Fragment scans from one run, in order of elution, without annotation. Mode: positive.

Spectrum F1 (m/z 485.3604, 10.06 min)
485.3598 (100%)
356.3345 (13%)
356.3088 (5%)
321.2744 (9%)
301.0620 (6%)
233.1047 (5%)
227.0339 (6%)
221.1426 (5%)
203.1131 (6%)
185.1678 (5%)
147.1166 (6%)
140.0847 (5%)
133.0596 (5%)
114.0890 (8%)

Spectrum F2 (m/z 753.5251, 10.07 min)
404.2761 (2%)
403.2795 (8%)
402.2695 (28%)
401.2651 (100%)
377.2568 (2%)
376.2531 (19%)
375.2501 (87%)
374.3062 (4%)
293.2395 (2%)
125.0216 (4%)

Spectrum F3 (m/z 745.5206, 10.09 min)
395.2660 (3%)
394.2621 (25%)
393.2583 (97%)
377.2568 (3%)
376.2523 (24%)
375.2481 (100%)
333.2399 (3%)
293.2472 (1%)
125.0187 (2%)

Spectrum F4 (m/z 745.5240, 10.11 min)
395.2708 (3%)
394.2646 (22%)
393.2617 (91%)
377.2523 (2%)
376.2540 (23%)
375.2505 (100%)
333.2399 (3%)
293.2481 (1%)
125.0206 (3%)

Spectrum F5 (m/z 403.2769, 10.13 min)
401.2751 (100%)
393.9638 (53%)
373.9647 (54%)
353.9633 (39%)
320.9690 (43%)
287.9436 (38%)
181.0490 (49%)
150.9585 (37%)
133.9744 (57%)
133.1038 (38%)
118.9710 (59%)
117.9629 (49%)
115.9649 (77%)
93.0695 (44%)

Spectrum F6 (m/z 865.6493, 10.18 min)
487.3544 (4%)
486.3618 (24%)
485.3560 (100%)
484.3486 (24%)
484.2606 (2%)
483.3414 (16%)
482.3351 (1%)
437.2332 (2%)
404.2784 (10%)
403.2778 (31%)
401.2612 (3%)
321.2732 (7%)
228.1069 (2%)
227.1033 (6%)

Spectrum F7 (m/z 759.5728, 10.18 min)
405.2910 (5%)
404.2844 (22%)
404.2088 (2%)
403.2811 (100%)
402.2749 (2%)
401.2629 (8%)
380.2876 (5%)
379.2795 (18%)
379.2267 (2%)
378.2579 (2%)
377.2650 (1%)
376.2557 (3%)
375.2489 (3%)
184.0740 (9%)

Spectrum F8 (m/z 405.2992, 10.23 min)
405.2974 (100%)
403.2813 (8%)
360.2459 (6%)
323.2173 (7%)
239.0937 (6%)
195.0066 (6%)
173.1156 (8%)
153.0390 (8%)
152.0356 (10%)
136.0358 (24%)
134.9615 (8%)
98.9725 (7%)
98.0690 (6%)
95.0505 (6%)

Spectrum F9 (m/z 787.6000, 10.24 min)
433.2986 (2%)
407.3032 (3%)
406.3008 (27%)
405.2976 (100%)
403.2741 (4%)
402.2709 (14%)
401.2671 (13%)
184.0735 (6%)

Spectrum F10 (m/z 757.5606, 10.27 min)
403.2735 (4%)
402.2698 (29%)
401.2664 (100%)
398.7614 (2%)
398.2584 (4%)
381.2915 (1%)
380.2850 (8%)
379.2825 (36%)
378.3343 (1%)
375.2175 (1%)
341.2500 (1%)
301.2523 (2%)
184.0715 (1%)

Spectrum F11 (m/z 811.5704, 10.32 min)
435.2936 (4%)
434.2945 (23%)
433.2923 (100%)
431.3112 (2%)
431.2669 (1%)
402.2692 (4%)
401.2643 (24%)
331.2525 (1%)
261.2579 (1%)
184.0736 (2%)

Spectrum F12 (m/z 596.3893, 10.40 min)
437.1992 (23%)
435.2040 (36%)
373.1780 (47%)
335.1678 (27%)
334.1756 (25%)
333.1710 (79%)
319.2590 (27%)
302.2545 (24%)
301.2514 (100%)
237.0722 (21%)
235.0633 (20%)
187.0251 (26%)
183.0303 (23%)
113.0591 (43%)

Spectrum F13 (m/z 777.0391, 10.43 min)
402.2668 (16%)
401.2634 (100%)
399.2584 (3%)
398.7575 (10%)
398.2555 (19%)
375.2186 (1%)
218.1238 (7%)
209.1187 (7%)
125.0202 (2%)

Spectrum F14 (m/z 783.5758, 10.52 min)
407.3003 (1%)
406.2975 (6%)
405.2953 (38%)
403.2695 (6%)
402.2674 (34%)
401.2635 (100%)
184.0727 (2%)

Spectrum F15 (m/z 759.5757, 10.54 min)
407.3028 (3%)
406.3009 (19%)
405.2967 (77%)
402.2703 (4%)
401.2654 (4%)
379.2730 (4%)
378.2690 (25%)
377.2656 (100%)
345.2770 (2%)
184.0720 (2%)
125.0209 (1%)

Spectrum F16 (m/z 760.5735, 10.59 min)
407.3084 (5%)
406.3020 (24%)
406.2330 (2%)
405.2970 (100%)
402.2719 (3%)
401.2668 (8%)
379.2740 (6%)
378.2694 (20%)
377.2648 (76%)
377.1775 (2%)
376.2591 (2%)
375.2464 (4%)
346.2949 (2%)
184.0745 (11%)

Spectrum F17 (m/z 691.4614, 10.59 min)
691.4631 (100%)
689.4441 (5%)
633.4497 (7%)
622.0250 (7%)
357.2301 (7%)
339.1329 (7%)
337.1056 (8%)
333.2197 (5%)
311.0989 (6%)
189.1216 (8%)
184.9527 (6%)
184.0738 (28%)
163.1231 (5%)
119.0879 (6%)

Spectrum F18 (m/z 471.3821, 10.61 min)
471.3782 (100%)
417.2017 (4%)
356.1916 (4%)
339.2177 (11%)
247.2454 (4%)
223.0887 (4%)
221.1222 (6%)
196.0607 (13%)
178.0461 (10%)
160.0385 (5%)
135.1141 (6%)
134.9961 (4%)
134.0585 (7%)
131.0867 (4%)

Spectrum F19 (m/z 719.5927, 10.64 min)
380.2858 (8%)
379.2810 (25%)
378.2689 (6%)
377.2647 (28%)
365.2917 (5%)
365.1354 (1%)
364.2903 (24%)
363.2855 (100%)
360.7783 (2%)
360.2769 (3%)
337.1139 (1%)
236.1564 (1%)
229.0385 (2%)
199.1367 (2%)

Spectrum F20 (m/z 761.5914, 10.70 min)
407.3052 (3%)
406.3017 (29%)
405.2968 (100%)
381.2871 (1%)
380.2850 (11%)
379.2803 (45%)
378.2707 (5%)
377.2661 (19%)
365.3064 (2%)
305.2849 (4%)
287.2713 (3%)
211.1373 (2%)
184.0760 (1%)
135.1171 (2%)

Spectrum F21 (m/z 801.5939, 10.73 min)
421.2873 (4%)
420.2805 (25%)
419.2772 (100%)
417.2772 (3%)
416.2774 (4%)
407.3000 (2%)
406.3024 (13%)
405.2974 (47%)
402.2736 (1%)
401.2656 (2%)
359.2565 (2%)
334.1995 (1%)
263.2378 (2%)
245.2257 (1%)

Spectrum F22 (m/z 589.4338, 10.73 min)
589.4322 (100%)
558.0204 (14%)
377.2032 (10%)
305.2891 (7%)
273.0439 (7%)
225.0407 (9%)
223.0667 (8%)
174.9911 (8%)
155.0009 (11%)
135.1161 (13%)
121.1031 (11%)
119.0855 (7%)
116.9840 (7%)
109.1018 (10%)

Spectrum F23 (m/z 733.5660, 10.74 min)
380.2842 (4%)
379.2818 (23%)
378.2705 (25%)
377.2669 (100%)
319.2620 (2%)

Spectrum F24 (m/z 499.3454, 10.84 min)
499.3417 (100%)
497.3953 (5%)
483.3378 (6%)
383.1870 (5%)
339.2334 (6%)
309.0829 (9%)
297.0557 (5%)
295.0507 (6%)
230.9946 (5%)
228.9723 (5%)
205.9884 (7%)
187.9821 (8%)
140.0685 (11%)
120.0759 (5%)

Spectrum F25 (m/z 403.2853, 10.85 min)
403.2828 (100%)
259.0487 (8%)
245.0378 (12%)
233.0946 (7%)
208.9962 (10%)
195.0682 (6%)
189.0102 (7%)
181.0490 (9%)
174.9941 (8%)
158.9955 (7%)
145.0151 (8%)
136.0370 (10%)
115.9537 (8%)
93.0721 (7%)

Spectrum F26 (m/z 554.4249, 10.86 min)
395.2499 (11%)
376.7776 (11%)
376.2705 (24%)
357.2310 (13%)
340.2243 (17%)
339.2913 (9%)
339.2196 (100%)
321.2107 (23%)
265.2505 (9%)
244.1507 (16%)
223.0490 (20%)
191.0246 (7%)
149.0131 (11%)
121.1017 (7%)

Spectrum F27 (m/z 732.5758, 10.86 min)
395.2490 (1%)
380.2877 (11%)
379.2839 (100%)
377.2792 (3%)
376.7786 (9%)
376.2759 (19%)
339.2219 (2%)
271.1584 (1%)
244.1536 (2%)
207.1343 (1%)

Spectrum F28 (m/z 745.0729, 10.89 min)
404.2870 (18%)
403.2866 (79%)
389.2752 (11%)
388.7748 (41%)
388.2737 (100%)
380.2845 (12%)
379.2751 (15%)
376.2762 (10%)
365.1375 (18%)
359.2287 (14%)
358.2679 (14%)
339.2949 (13%)
339.2253 (20%)
210.1281 (45%)

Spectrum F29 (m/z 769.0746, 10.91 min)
766.5639 (32%)
765.5554 (25%)
419.2460 (21%)
404.2871 (31%)
403.2782 (79%)
401.2695 (14%)
401.2350 (25%)
400.7662 (45%)
400.2705 (100%)
377.2360 (29%)
370.2603 (14%)
359.2248 (28%)
303.2665 (18%)
210.1264 (39%)

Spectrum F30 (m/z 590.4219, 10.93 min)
419.2531 (30%)
402.2368 (19%)
401.2386 (40%)
400.7735 (16%)
400.2714 (20%)
378.2405 (10%)
377.2399 (77%)
360.2277 (14%)
359.2250 (100%)
210.1273 (42%)
198.1257 (14%)
189.1221 (16%)
180.1194 (18%)
98.9754 (14%)

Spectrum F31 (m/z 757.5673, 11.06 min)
405.2922 (3%)
404.2866 (24%)
403.2839 (100%)
379.2757 (1%)
378.2720 (6%)
377.2679 (26%)
321.2807 (1%)
184.0719 (2%)
125.0198 (1%)

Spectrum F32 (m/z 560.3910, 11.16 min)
411.2043 (8%)
367.1943 (6%)
309.1733 (11%)
295.2635 (25%)
278.2573 (19%)
277.2529 (100%)
209.0849 (12%)
199.0440 (8%)
197.0479 (18%)
187.0270 (11%)
183.0308 (12%)
173.0117 (12%)
113.0600 (13%)
95.0483 (7%)

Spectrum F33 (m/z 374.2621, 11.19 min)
370.2374 (8%)
369.2317 (26%)
352.2199 (7%)
351.2190 (63%)
333.2109 (19%)
295.2626 (19%)
277.2534 (10%)
267.1207 (11%)
219.0199 (7%)
177.0067 (15%)
125.0211 (16%)
113.0593 (100%)
98.9748 (30%)
95.0492 (29%)

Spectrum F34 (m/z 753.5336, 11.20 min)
403.2793 (8%)
403.2218 (1%)
401.2613 (2%)
400.2493 (15%)
399.2482 (54%)
396.2790 (1%)
395.2679 (1%)
379.2678 (3%)
378.2657 (23%)
377.2624 (100%)
295.2635 (2%)
125.0212 (3%)

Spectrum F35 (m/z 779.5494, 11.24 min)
406.2946 (2%)
405.2901 (8%)
404.2796 (28%)
403.2767 (100%)
401.2541 (5%)
400.2482 (28%)
399.2452 (76%)
396.2719 (1%)
395.2706 (2%)
393.2780 (1%)
392.2748 (15%)
374.2647 (2%)
136.0392 (2%)
125.0211 (2%)

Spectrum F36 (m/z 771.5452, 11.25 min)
403.2773 (26%)
400.2521 (12%)
399.2512 (100%)
399.1344 (7%)
396.2772 (11%)
395.2761 (70%)
394.2945 (8%)
393.2865 (25%)
392.2795 (79%)
377.2693 (11%)
374.2626 (7%)
184.0660 (7%)
123.0430 (6%)
109.1148 (5%)

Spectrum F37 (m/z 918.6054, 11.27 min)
900.6130 (5%)
846.5703 (8%)
527.3336 (5%)
526.3223 (8%)
508.3114 (15%)
492.3083 (10%)
491.3063 (43%)
490.2998 (100%)
469.3315 (6%)
357.2749 (6%)
338.2562 (13%)
337.2558 (24%)
319.2385 (12%)
227.1470 (5%)

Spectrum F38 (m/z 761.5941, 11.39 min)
405.2887 (5%)
404.2834 (27%)
403.2803 (100%)
383.2998 (1%)
382.2995 (12%)
381.2950 (45%)
301.2149 (1%)
184.0726 (7%)

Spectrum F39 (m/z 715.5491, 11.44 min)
601.5098 (4%)
600.5078 (4%)
445.3118 (3%)
404.2880 (10%)
403.2777 (44%)
402.3205 (4%)
401.2722 (3%)
399.2509 (4%)
336.2569 (26%)
335.2527 (100%)
308.2978 (3%)
293.1376 (4%)
177.0537 (15%)
145.0289 (8%)

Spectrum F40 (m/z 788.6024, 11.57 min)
406.2924 (11%)
405.2880 (42%)
404.2824 (67%)
403.2802 (100%)
362.3027 (4%)
266.1735 (15%)
251.1804 (5%)
250.1780 (46%)
236.1609 (16%)
221.1741 (9%)
184.0721 (71%)
178.1203 (5%)
150.0887 (5%)
125.0195 (5%)

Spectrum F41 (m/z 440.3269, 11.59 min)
306.2821 (16%)
305.2801 (73%)
303.2585 (4%)
200.0736 (7%)
199.0700 (19%)
193.0135 (4%)
178.9969 (6%)
176.0457 (5%)
160.0510 (10%)
159.0343 (8%)
158.0332 (100%)
138.0630 (5%)
137.0572 (8%)
107.0809 (5%)

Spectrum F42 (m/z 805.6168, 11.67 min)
717.4221 (8%)
462.2656 (21%)
422.2936 (38%)
421.2963 (100%)
421.2388 (9%)
418.2848 (13%)
408.3115 (26%)
407.3073 (100%)
404.2857 (10%)
403.2852 (11%)
379.2939 (8%)
347.1943 (8%)
337.2506 (8%)
155.0601 (7%)

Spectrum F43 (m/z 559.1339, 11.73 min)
559.1317 (100%)
557.3625 (3%)
358.0794 (4%)
357.0704 (7%)
355.0779 (3%)
301.0627 (3%)
300.0674 (4%)
299.0592 (6%)
286.0027 (4%)
285.0056 (5%)
227.0384 (5%)
225.0458 (10%)
224.0602 (3%)
223.0574 (7%)

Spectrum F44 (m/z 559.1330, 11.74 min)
559.1266 (100%)
357.0650 (6%)
301.0569 (8%)
299.0580 (2%)
288.0067 (3%)
287.0039 (5%)
286.0045 (3%)
227.0391 (4%)
226.0449 (3%)
225.0607 (5%)
225.0441 (4%)
224.0616 (5%)
223.0619 (6%)
207.0353 (2%)

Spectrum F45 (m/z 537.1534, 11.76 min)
357.0645 (21%)
356.0694 (33%)
355.0694 (99%)
301.0586 (16%)
300.0613 (18%)
299.0605 (83%)
287.0058 (15%)
286.0096 (27%)
285.0085 (100%)
281.0522 (15%)
267.0010 (24%)
226.0417 (17%)
225.0429 (80%)
223.0613 (59%)

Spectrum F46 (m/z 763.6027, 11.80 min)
409.3174 (1%)
408.3171 (12%)
407.3129 (47%)
381.2878 (3%)
380.2852 (23%)
379.2817 (100%)
251.1836 (1%)
250.1765 (5%)
236.1637 (2%)
221.1767 (2%)
184.0726 (3%)

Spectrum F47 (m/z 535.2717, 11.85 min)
535.2698 (100%)
509.2579 (2%)
508.2779 (5%)
508.2313 (2%)
507.2762 (16%)
506.2347 (3%)
461.2335 (3%)
448.2370 (4%)
447.2191 (8%)
436.2529 (3%)
435.2574 (5%)
434.2476 (5%)
433.2032 (2%)
355.0643 (2%)

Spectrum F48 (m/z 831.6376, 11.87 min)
449.3144 (5%)
448.3104 (30%)
447.3062 (100%)
444.2796 (2%)
443.2750 (3%)
408.3153 (5%)
407.3120 (20%)
387.2847 (4%)

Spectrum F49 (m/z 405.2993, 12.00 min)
405.2980 (100%)
403.2390 (11%)
357.2361 (8%)
350.3030 (7%)
340.2242 (10%)
339.2192 (33%)
321.2055 (8%)
309.9459 (8%)
227.1007 (7%)
225.0453 (6%)
176.1541 (7%)
149.0297 (7%)
136.0398 (35%)
96.0886 (7%)

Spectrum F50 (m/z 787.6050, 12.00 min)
407.3042 (6%)
406.2993 (25%)
405.2957 (100%)
403.2793 (2%)
402.3074 (1%)
401.3026 (4%)
184.0728 (18%)

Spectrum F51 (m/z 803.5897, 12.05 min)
644.4553 (7%)
423.2770 (10%)
422.3011 (24%)
421.2926 (100%)
421.2262 (7%)
419.2730 (11%)
406.3029 (30%)
405.2939 (92%)
361.2685 (8%)
313.2684 (9%)
286.2408 (7%)
285.2390 (22%)
278.2468 (13%)
148.0002 (6%)

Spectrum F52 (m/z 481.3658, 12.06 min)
481.3613 (100%)
478.3409 (4%)
305.2931 (4%)
304.9386 (6%)
296.9287 (4%)
235.0916 (4%)
197.1327 (4%)
196.0070 (4%)
190.0257 (4%)
185.0109 (5%)
180.0039 (4%)
171.9974 (4%)
145.0571 (5%)
115.9866 (4%)

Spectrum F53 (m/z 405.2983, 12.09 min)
403.2887 (32%)
345.1551 (33%)
339.2874 (31%)
339.2242 (60%)
339.1956 (47%)
333.1184 (31%)
323.3194 (38%)
323.2848 (46%)
321.2155 (48%)
173.1143 (39%)
153.0212 (30%)
125.0931 (39%)
125.0223 (100%)
96.0881 (32%)

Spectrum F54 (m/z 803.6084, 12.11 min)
439.1364 (1%)
423.2986 (3%)
422.2953 (21%)
421.2918 (77%)
421.1435 (1%)
407.3059 (4%)
406.2986 (20%)
405.2975 (100%)
362.2770 (1%)
361.2749 (3%)
313.2751 (1%)
278.2493 (2%)
217.1212 (1%)
125.0210 (1%)

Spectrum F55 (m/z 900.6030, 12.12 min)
866.5947 (14%)
865.5795 (46%)
864.5665 (62%)
711.5333 (25%)
509.3024 (38%)
508.2986 (100%)
492.3026 (22%)
357.2752 (36%)
356.2662 (21%)
355.2580 (96%)
339.2690 (21%)
337.2519 (23%)
309.2550 (37%)
245.1557 (12%)

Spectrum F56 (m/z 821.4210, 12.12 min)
443.2777 (13%)
438.1977 (25%)
437.1985 (43%)
422.3022 (16%)
421.2917 (100%)
421.2273 (12%)
413.2995 (13%)
405.3084 (17%)
395.2886 (20%)
378.2125 (10%)
360.1974 (10%)
306.2906 (11%)
305.2931 (10%)
184.0741 (15%)

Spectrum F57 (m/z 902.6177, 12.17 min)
884.5908 (3%)
864.5742 (3%)
508.3123 (3%)
494.3188 (9%)
493.3129 (30%)
492.3092 (100%)
405.2973 (3%)
358.2789 (4%)
357.2755 (10%)
339.2666 (16%)
337.2527 (2%)
321.2561 (4%)
236.0906 (3%)
201.1615 (4%)

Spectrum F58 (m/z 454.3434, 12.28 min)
306.2724 (37%)
305.2765 (77%)
305.2139 (34%)
295.1557 (38%)
224.0882 (44%)
224.0654 (40%)
213.0761 (58%)
201.1612 (40%)
173.1265 (48%)
172.0439 (100%)
151.0766 (63%)
137.1335 (42%)
121.0947 (36%)
109.0999 (32%)

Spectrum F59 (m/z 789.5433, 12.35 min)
789.5525 (43%)
787.5409 (46%)
786.6061 (2%)
415.2782 (3%)
408.3172 (16%)
407.3116 (100%)
407.2585 (10%)
403.2831 (2%)
397.2712 (3%)
395.2494 (4%)
347.2922 (3%)
186.0804 (3%)
185.0766 (7%)
184.0713 (97%)

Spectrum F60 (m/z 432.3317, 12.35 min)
430.3023 (4%)
415.3529 (15%)
414.3465 (48%)
414.2962 (5%)
191.1042 (27%)
189.0899 (9%)
175.0698 (5%)
163.1111 (7%)
163.0828 (5%)
152.0801 (17%)
151.0749 (100%)
150.0687 (32%)
136.0405 (7%)
123.0798 (4%)

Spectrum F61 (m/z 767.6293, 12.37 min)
729.5549 (11%)
407.3140 (7%)
373.2758 (13%)
358.3039 (31%)
358.2797 (40%)
357.2774 (100%)
356.2677 (12%)
355.2662 (39%)
339.2480 (7%)
338.2566 (7%)
337.2535 (18%)
310.2693 (7%)
309.2626 (13%)
215.1782 (12%)

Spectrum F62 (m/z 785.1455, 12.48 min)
526.5250 (2%)
525.5186 (5%)
524.5029 (17%)
464.2865 (2%)
455.8786 (1%)
407.3082 (2%)
403.2763 (2%)
329.1657 (1%)
249.1125 (2%)
185.0721 (5%)
184.0720 (100%)
178.0554 (2%)
146.9795 (2%)
125.0010 (2%)

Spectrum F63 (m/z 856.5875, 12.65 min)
697.5005 (15%)
696.5015 (34%)
678.4970 (23%)
520.3057 (9%)
423.3253 (15%)
422.3208 (32%)
420.3078 (9%)
361.2236 (10%)
360.2269 (16%)
339.2795 (11%)
338.2756 (14%)
337.2744 (100%)
280.2652 (29%)
262.2511 (33%)

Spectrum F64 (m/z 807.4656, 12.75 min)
666.3854 (3%)
584.2654 (4%)
462.2093 (3%)
425.3243 (5%)
424.3138 (30%)
423.3101 (91%)
423.2245 (4%)
407.2990 (9%)
406.3005 (27%)
405.3000 (100%)
313.2765 (4%)
301.1546 (11%)
184.0723 (4%)
180.1030 (11%)

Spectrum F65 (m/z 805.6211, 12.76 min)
486.2600 (9%)
424.3071 (31%)
423.3129 (90%)
423.2440 (8%)
407.3278 (6%)
406.3036 (31%)
405.2974 (100%)
405.2410 (9%)
313.2767 (6%)
301.1545 (8%)
270.1933 (7%)
236.2388 (6%)
217.1142 (6%)
125.0192 (10%)

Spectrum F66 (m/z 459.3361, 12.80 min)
459.3424 (67%)
432.3371 (4%)
431.3366 (10%)
361.2144 (7%)
250.1064 (4%)
237.1002 (18%)
225.0991 (38%)
224.0945 (100%)
223.0891 (18%)
222.0817 (4%)
200.9977 (4%)
196.0665 (4%)
169.0870 (4%)
144.0818 (35%)

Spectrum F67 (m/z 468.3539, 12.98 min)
468.3583 (100%)
411.2152 (5%)
387.2572 (5%)
362.8103 (5%)
305.2877 (10%)
295.1268 (6%)
245.1560 (5%)
236.8330 (6%)
209.0914 (6%)
193.1509 (7%)
186.0643 (10%)
172.9851 (5%)
165.0931 (11%)
153.0330 (5%)

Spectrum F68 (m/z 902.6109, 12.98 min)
884.6075 (3%)
866.5924 (4%)
849.5939 (3%)
848.5796 (3%)
510.3154 (5%)
494.3108 (4%)
493.3162 (32%)
492.3126 (100%)
358.2831 (2%)
357.2815 (8%)
340.2741 (4%)
339.2684 (12%)
321.2570 (2%)
236.0853 (2%)

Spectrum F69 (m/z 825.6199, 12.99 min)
753.5825 (3%)
468.3602 (4%)
415.3168 (4%)
399.3105 (4%)
398.3168 (21%)
397.3120 (100%)
395.2958 (3%)
379.3049 (5%)
358.2890 (6%)
357.2823 (17%)
287.1922 (4%)
255.2130 (5%)
184.0755 (4%)
121.1016 (3%)

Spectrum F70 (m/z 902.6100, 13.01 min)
902.6138 (3%)
884.6027 (3%)
866.5939 (3%)
848.5848 (4%)
510.3235 (5%)
494.3186 (6%)
493.3165 (30%)
492.3131 (100%)
358.2877 (2%)
357.2802 (8%)
340.2737 (4%)
339.2705 (14%)
321.2585 (4%)
236.0942 (3%)

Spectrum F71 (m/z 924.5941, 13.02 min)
924.5953 (100%)
923.0234 (1%)
922.5667 (1%)
922.0041 (6%)
568.3669 (1%)
533.3068 (2%)
532.3021 (9%)
515.3158 (1%)
492.3076 (1%)
477.3655 (1%)
468.3564 (1%)
465.2060 (1%)
173.0976 (1%)
117.9466 (1%)

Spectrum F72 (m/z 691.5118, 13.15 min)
691.5107 (100%)
689.4857 (10%)
522.5256 (2%)
410.2628 (6%)
409.2583 (41%)
409.1960 (2%)
395.2496 (6%)
384.3252 (2%)
359.2423 (3%)
356.2625 (3%)
355.2659 (9%)
354.2307 (4%)
353.2318 (13%)
339.2522 (2%)

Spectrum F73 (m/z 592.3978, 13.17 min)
590.4499 (5%)
589.4361 (5%)
418.3824 (5%)
417.3688 (39%)
416.3633 (100%)
316.2005 (9%)
191.1071 (12%)
184.0734 (6%)
175.0770 (5%)
164.0852 (10%)
152.0844 (6%)
151.0759 (59%)
150.0682 (16%)
119.0882 (4%)

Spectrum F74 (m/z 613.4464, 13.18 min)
613.4484 (83%)
596.4416 (19%)
595.4407 (52%)
372.1019 (12%)
355.0685 (10%)
337.2354 (23%)
336.2229 (16%)
335.2194 (100%)
320.2248 (13%)
318.2136 (11%)
317.2107 (21%)
165.0905 (15%)
159.1203 (10%)
151.0798 (16%)

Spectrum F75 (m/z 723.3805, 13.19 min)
721.5062 (10%)
707.3446 (12%)
706.3844 (13%)
705.3617 (36%)
599.4889 (7%)
595.4575 (8%)
346.0822 (15%)
343.2858 (18%)
342.2766 (100%)
318.0547 (21%)
288.0260 (9%)
287.0303 (10%)
286.0281 (27%)
148.9936 (8%)

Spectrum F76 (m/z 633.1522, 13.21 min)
633.1469 (100%)
358.0669 (5%)
357.0664 (10%)
356.0723 (5%)
355.0736 (6%)
301.0584 (6%)
300.0670 (4%)
299.0625 (6%)
287.0042 (4%)
286.0153 (3%)
285.0117 (6%)
227.0456 (5%)
225.0542 (8%)
223.0621 (7%)

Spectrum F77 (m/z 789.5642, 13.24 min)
789.5612 (100%)
787.5746 (1%)
786.5936 (1%)
433.2876 (1%)
416.2883 (1%)
415.2823 (5%)
398.2747 (1%)
397.2683 (4%)
359.2870 (2%)
358.2812 (2%)
357.2778 (2%)
185.0746 (2%)
184.0737 (22%)
149.1325 (1%)

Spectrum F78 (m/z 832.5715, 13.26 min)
673.4980 (12%)
672.4948 (21%)
655.4907 (5%)
654.4841 (8%)
520.3049 (5%)
434.2649 (6%)
423.3304 (8%)
422.3256 (23%)
404.3164 (8%)
360.2291 (15%)
314.2770 (18%)
313.2740 (100%)
280.2631 (18%)
262.2521 (19%)

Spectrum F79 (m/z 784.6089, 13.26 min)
731.5452 (2%)
713.5488 (7%)
375.2903 (3%)
359.2950 (3%)
358.2813 (35%)
357.2784 (100%)
339.2678 (10%)
321.2513 (3%)
247.1635 (3%)
229.1955 (2%)
195.1413 (4%)
189.1618 (3%)
185.0742 (3%)
184.0738 (94%)

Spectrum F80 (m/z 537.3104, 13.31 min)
537.3043 (100%)
535.3820 (4%)
522.5361 (3%)
496.2921 (3%)
361.2020 (3%)
318.2565 (3%)
311.2990 (6%)
283.2573 (6%)
282.2777 (6%)
256.2626 (13%)
228.0260 (4%)
144.0830 (6%)
117.0700 (3%)
93.0727 (3%)

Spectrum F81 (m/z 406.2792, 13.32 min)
406.2733 (18%)
203.0216 (7%)
199.0310 (9%)
199.0029 (7%)
188.9994 (7%)
184.9804 (8%)
183.0312 (7%)
181.0479 (8%)
174.9880 (8%)
170.9905 (9%)
167.0393 (7%)
128.0331 (10%)
127.0356 (8%)
126.0360 (100%)

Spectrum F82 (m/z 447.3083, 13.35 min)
447.3075 (17%)
428.3574 (8%)
365.2169 (9%)
231.1355 (15%)
205.1287 (12%)
191.1042 (16%)
179.1043 (10%)
176.0791 (9%)
167.0813 (11%)
166.0905 (16%)
165.0918 (100%)
163.0798 (10%)
149.0993 (9%)
137.0990 (9%)

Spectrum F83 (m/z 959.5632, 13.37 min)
959.5723 (100%)
912.4738 (6%)
682.3428 (9%)
681.3500 (13%)
681.2737 (9%)
599.4247 (8%)
540.1649 (6%)
405.1308 (6%)
346.1534 (7%)
295.1415 (6%)
245.1579 (6%)
215.1298 (6%)
121.0902 (7%)
120.0806 (6%)

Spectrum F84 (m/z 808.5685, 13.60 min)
808.5748 (11%)
649.4993 (17%)
648.4940 (44%)
630.4979 (16%)
410.2577 (13%)
398.3237 (37%)
380.3116 (15%)
336.2258 (14%)
314.2757 (16%)
313.2737 (100%)
256.2624 (23%)
239.2563 (10%)
238.2554 (32%)
184.0736 (39%)

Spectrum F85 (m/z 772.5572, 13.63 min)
754.5380 (3%)
712.5815 (2%)
460.2690 (3%)
380.3192 (3%)
363.3076 (24%)
363.2557 (3%)
362.3041 (100%)
362.2145 (2%)
314.2793 (5%)
313.2737 (23%)
277.1377 (2%)
184.0742 (13%)
142.0856 (10%)
128.0714 (3%)

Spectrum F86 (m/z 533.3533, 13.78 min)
531.3931 (8%)
417.2565 (7%)
363.1724 (8%)
361.2034 (17%)
282.2774 (9%)
265.2753 (19%)
264.2712 (100%)
252.2694 (10%)
204.0910 (7%)
168.0654 (13%)
138.0534 (38%)
138.0278 (8%)
126.0554 (8%)
98.0599 (8%)

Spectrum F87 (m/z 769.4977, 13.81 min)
769.4878 (73%)
767.5065 (4%)
519.2985 (13%)
491.2607 (20%)
380.3205 (7%)
363.3116 (6%)
363.2830 (4%)
362.3039 (100%)
342.2870 (4%)
337.2597 (4%)
313.2726 (13%)
184.0709 (6%)
142.0866 (9%)
97.1041 (4%)

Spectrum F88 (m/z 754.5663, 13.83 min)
754.5587 (100%)
752.5416 (6%)
736.5294 (4%)
679.5370 (5%)
639.3813 (3%)
482.9585 (3%)
454.2887 (3%)
436.2873 (3%)
374.2263 (3%)
358.2650 (3%)
335.2225 (3%)
301.2315 (3%)
184.0734 (12%)
165.0948 (3%)

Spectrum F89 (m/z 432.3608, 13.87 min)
205.1216 (5%)
203.0972 (5%)
192.1071 (10%)
191.1067 (100%)
190.0947 (4%)
189.0928 (13%)
177.0911 (4%)
173.0929 (6%)
164.0824 (23%)
163.0740 (4%)
152.0829 (8%)
151.0758 (31%)
135.0843 (4%)
121.0637 (4%)

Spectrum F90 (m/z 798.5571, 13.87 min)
798.5455 (8%)
795.6392 (6%)
539.5106 (19%)
538.5214 (63%)
460.2781 (6%)
364.3226 (19%)
363.3121 (35%)
362.3049 (100%)
339.2898 (27%)
337.2654 (7%)
327.3008 (8%)
312.2894 (6%)
184.0734 (25%)
142.0899 (7%)

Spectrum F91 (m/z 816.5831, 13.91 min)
814.5864 (8%)
657.5055 (9%)
656.4948 (31%)
422.3299 (14%)
417.2586 (10%)
416.2534 (16%)
384.2929 (8%)
360.2145 (9%)
280.2542 (9%)
264.0730 (8%)
263.2493 (8%)
262.2556 (12%)
185.0784 (11%)
184.0739 (100%)

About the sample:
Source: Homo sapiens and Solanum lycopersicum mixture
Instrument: maXis
Extract: 70/30 methanol/water, SPE Oasis HLB
Material: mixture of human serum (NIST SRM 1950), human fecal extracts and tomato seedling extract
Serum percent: 25
Dataset: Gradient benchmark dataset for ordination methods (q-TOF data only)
